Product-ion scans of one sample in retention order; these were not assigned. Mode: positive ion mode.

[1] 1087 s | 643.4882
109.0998	137
135.1154	105
149.1319	112
163.1505	103
285.2203	108
303.2318	999
304.2376	170
305.2420	160
321.2381	109
643.4932	82

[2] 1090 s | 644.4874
95.0871	107
109.1005	187
149.1316	128
163.1472	105
247.1668	124
285.2181	129
303.2307	999
303.3169	105
304.2348	234
305.2481	209

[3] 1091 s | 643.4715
95.0831	108
109.1024	199
121.1015	108
135.1163	111
149.1323	117
163.1488	107
303.2345	999
304.2348	242
305.2441	159
321.2472	121

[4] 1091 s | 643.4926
95.0875	96
109.1011	113
135.1158	96
149.1352	101
163.1479	122
285.2233	138
303.2295	999
304.2345	144
305.2470	107
321.2407	151

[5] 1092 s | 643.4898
95.0842	124
109.1020	181
149.1329	144
163.1464	109
285.2200	129
303.2328	999
304.2362	260
305.2426	193
321.2389	165
643.4926	93

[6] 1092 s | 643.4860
95.0850	101
109.1018	230
121.0997	89
149.1336	104
257.2191	96
285.2185	114
303.2300	999
304.2358	166
305.2453	150
643.4927	96

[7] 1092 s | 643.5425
81.0712	78
109.1056	119
121.0988	126
149.1368	89
247.1692	112
269.2198	79
285.2195	147
303.2326	999
304.2368	147
305.2475	182

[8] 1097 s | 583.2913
169.1205	47
325.2123	41
361.0899	999
362.0964	276
363.1023	48
435.6804	49
565.2712	127
566.3019	92

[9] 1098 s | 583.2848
361.0891	999
361.2322	36
362.0927	323
362.2044	57
363.0970	43
520.2410	39
565.2734	217
565.3563	76
566.2650	41
566.3237	62

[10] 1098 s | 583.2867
205.2162	34
361.0905	999
361.2765	30
362.0902	226
545.3981	30
565.2777	155
566.2833	72
566.3477	51
567.2680	36
583.2897	42

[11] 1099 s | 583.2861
123.1163	31
205.1935	40
207.1091	26
361.0912	999
362.0981	240
363.0960	30
565.2778	146
566.2790	93
566.3376	48
581.6508	28

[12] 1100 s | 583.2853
81.0673	39
157.0940	35
361.0941	999
361.2454	34
362.0967	165
363.1316	42
565.2722	138
565.3142	135
566.2788	141
567.2579	34

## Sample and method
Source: Eremophila fraseri
Mass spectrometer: micrOTOF-Q II
Phylogenetic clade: h11
Setting: eremean
Material: leaf extract
Study: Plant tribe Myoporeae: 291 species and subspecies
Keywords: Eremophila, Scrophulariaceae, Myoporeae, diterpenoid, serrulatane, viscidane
